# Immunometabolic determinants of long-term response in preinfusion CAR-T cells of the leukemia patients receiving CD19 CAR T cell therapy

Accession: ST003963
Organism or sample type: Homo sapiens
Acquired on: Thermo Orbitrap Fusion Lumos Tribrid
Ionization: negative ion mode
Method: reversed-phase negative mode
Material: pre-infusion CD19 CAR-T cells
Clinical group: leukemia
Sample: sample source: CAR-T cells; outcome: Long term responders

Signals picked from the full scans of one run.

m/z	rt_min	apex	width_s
954.7606	0.90	1.7e5	4
997.4938	0.90	1.6e5	3
873.8126	0.90	1.6e5	4
786.3441	0.90	1.6e5	3
951.8348	0.90	1.6e5	3
520.8651	0.90	1.6e5	4
805.8238	0.90	1.5e5	4
1042.8202	0.90	1.5e5	4
494.9123	0.90	1.3e5	2
448.8922	0.91	7.7e4	3
246.9455	0.91	2.7e5	3
518.8958	0.91	2.0e5	2
586.8834	0.91	1.7e5	3
824.8112	0.92	3.2e5	4
470.8964	0.92	2.1e5	4
161.0458	0.92	1.6e5	30
756.8225	0.93	3.2e5	4
620.8466	0.93	2.8e5	4
128.9599	0.93	2.1e5	2
376.8101	0.96	2.1e5	3
434.7690	0.96	1.9e5	3
438.8113	0.96	1.5e5	2
436.7657	0.96	1.5e5	3
378.8073	0.96	1.4e5	3
490.7575	0.96	1.3e5	2
432.7977	0.96	1.2e5	3
554.7273	0.96	1.2e5	3
438.7626	0.96	7.3e4	3
446.6718	0.97	3.2e5	2
588.6602	0.97	3.2e5	2
472.6951	0.97	2.9e5	2
528.7044	0.97	2.8e5	2
296.8220	0.97	2.7e5	3
414.7365	0.97	2.5e5	2
426.7163	0.97	2.5e5	2
486.6708	0.97	2.2e5	2
392.7537	0.97	2.2e5	2
494.7247	0.97	1.9e5	3
416.7812	0.97	1.9e5	3
484.6741	0.97	1.8e5	2
492.7273	0.97	1.6e5	3
428.7134	0.97	1.5e5	2
554.6802	0.97	1.5e5	2
356.7780	0.97	1.4e5	2
424.7195	0.97	1.4e5	2
368.7576	0.97	1.4e5	2
366.7605	0.97	1.1e5	2
496.7220	0.97	9.7e4	2
355.0063	0.97	7.9e4	2
474.7399	0.98	3.1e5	2
197.9718	0.98	2.7e5	3
278.8590	0.98	2.7e5	4
590.6574	0.98	2.6e5	2
346.7759	0.98	2.6e5	2
284.7755	0.98	2.5e5	2
452.7581	0.98	2.5e5	3
508.7196	0.98	2.4e5	2
592.7022	0.98	2.4e5	3
330.7544	0.98	2.1e5	2
344.7790	0.98	1.4e5	2
488.7173	0.98	1.3e5	2
466.7338	0.98	1.1e5	2
472.9683	0.98	7.8e4	2
379.9304	0.98	6.9e4	3
280.8558	0.98	6.5e4	3
132.0307	0.99	3.3e5	3
197.8202	0.99	3.2e5	11
216.8814	0.99	3.1e5	3
243.9668	0.99	2.9e5	3
170.9028	0.99	2.9e5	2
296.8698	0.99	2.6e5	3
158.8474	0.99	2.6e5	9
514.8060	0.99	2.6e5	4
594.7471	0.99	2.5e5	2
125.8736	0.99	2.5e5	2
510.7643	0.99	2.5e5	2
536.7878	0.99	2.4e5	2
478.8294	0.99	2.4e5	5
336.8406	0.99	2.4e5	2
415.0099	0.99	2.4e5	3
286.8201	0.99	2.3e5	3
181.8397	0.99	2.3e5	2
512.7615	0.99	2.3e5	3
151.8748	0.99	2.2e5	2
195.8230	0.99	2.2e5	12
108.9023	0.99	2.2e5	2
348.8205	0.99	2.2e5	3
248.8642	0.99	2.1e5	2
258.8742	0.99	2.0e5	4
250.8611	0.99	1.9e5	2
145.0624	0.99	1.9e5	3
288.8173	0.99	1.9e5	3
408.7764	0.99	1.7e5	2
202.1086	0.99	1.7e5	4
218.0357	0.99	1.7e5	4
572.7647	0.99	1.6e5	2
418.8263	0.99	1.6e5	2
110.8994	0.99	1.5e5	2
477.0106	0.99	1.5e5	4
596.7447	0.99	1.5e5	3
166.8340	0.99	1.4e5	4
290.8620	0.99	1.4e5	2
350.8179	0.99	1.3e5	2
259.9714	0.99	1.3e5	3
570.7203	0.99	1.3e5	2
314.8361	0.99	1.3e5	2
172.8997	0.99	1.3e5	2
536.7412	0.99	1.2e5	2
183.9634	0.99	1.2e5	3
363.9261	0.99	1.2e5	2
538.7861	0.99	1.2e5	2
336.8180	0.99	1.1e5	3
335.0692	0.99	1.0e5	5
288.7796	1.01	6.3e4	7
221.0533	1.02	1.2e5	3
718.7489	1.02	7.6e4	3
199.7942	1.02	7.1e4	7
225.9875	1.02	7.0e4	4
407.9467	1.02	5.8e4	2
266.0055	1.03	3.0e5	3
532.8431	1.03	3.0e5	3
473.0227	1.03	3.0e5	3
156.8665	1.03	3.0e5	6
354.0739	1.03	2.8e5	3
181.0724	1.03	2.8e5	3
547.1709	1.03	2.8e5	2
169.8348	1.03	2.6e5	3
158.9260	1.03	2.6e5	3
292.0733	1.03	2.1e5	3
252.9060	1.03	2.0e5	4
674.7847	1.03	1.9e5	3
167.8374	1.03	1.9e5	3
696.7663	1.03	1.8e5	3
138.8906	1.03	1.7e5	4
204.0040	1.03	1.6e5	3
654.9828	1.03	1.6e5	3
201.3522	1.03	1.6e5	3
115.9212	1.03	1.5e5	4
171.8322	1.03	1.4e5	3
352.8625	1.03	1.4e5	3
592.9822	1.03	1.3e5	2
652.8024	1.03	1.3e5	3
594.9795	1.03	1.3e5	2
493.0384	1.03	1.2e5	3
202.1151	1.03	1.1e5	3
814.9605	1.03	1.1e5	2
287.9874	1.03	9.6e4	2
196.9521	1.03	9.2e4	3
934.9207	1.03	9.1e4	3
177.8377	1.03	9.0e4	7
191.0205	1.03	8.8e4	2
161.8431	1.03	8.4e4	12
203.8437	1.03	8.3e4	3
208.8118	1.03	8.1e4	5
619.0059	1.03	8.1e4	3
794.7438	1.03	8.0e4	3
102.0564	1.03	8.0e4	2
472.8216	1.03	7.6e4	4
378.9827	1.03	7.5e4	3
772.7617	1.03	7.4e4	3
738.9653	1.03	7.0e4	3
168.0284	1.03	7.0e4	3
385.9648	1.03	7.0e4	3
219.8397	1.03	6.8e4	6
816.7253	1.03	6.8e4	2
530.9815	1.03	6.4e4	3
592.7814	1.03	6.3e4	3
178.2940	1.03	6.1e4	3
178.9407	1.03	6.1e4	4
450.8401	1.03	6.1e4	5
399.0091	1.03	6.0e4	2
630.8201	1.03	5.9e4	2
294.0701	1.03	5.9e4	2
390.7355	1.03	5.8e4	5
241.7592	1.03	5.7e4	6
774.9416	1.03	5.6e4	2
465.7950	1.03	5.6e4	3
330.8805	1.03	5.3e4	4
316.9105	1.03	5.0e4	3
348.9725	1.03	4.8e4	3
405.7925	1.03	4.8e4	3
858.9250	1.03	4.3e4	4
292.9244	1.04	2.9e5	3
716.9832	1.04	2.7e5	3
229.0128	1.04	2.7e5	6
279.0496	1.04	2.5e5	3
259.0232	1.04	2.2e5	7
381.8130	1.04	2.2e5	4
321.8097	1.04	2.0e5	4
673.0191	1.04	1.7e5	3
695.0010	1.04	1.7e5	3
379.0871	1.04	1.5e5	3
403.7951	1.04	1.2e5	7
296.8959	1.04	1.2e5	4
836.9423	1.04	1.1e5	3
213.8035	1.04	1.0e5	5
121.0449	1.04	1.0e5	6
225.8292	1.04	9.8e4	5
210.8089	1.04	9.6e4	4
188.8668	1.04	9.3e4	5
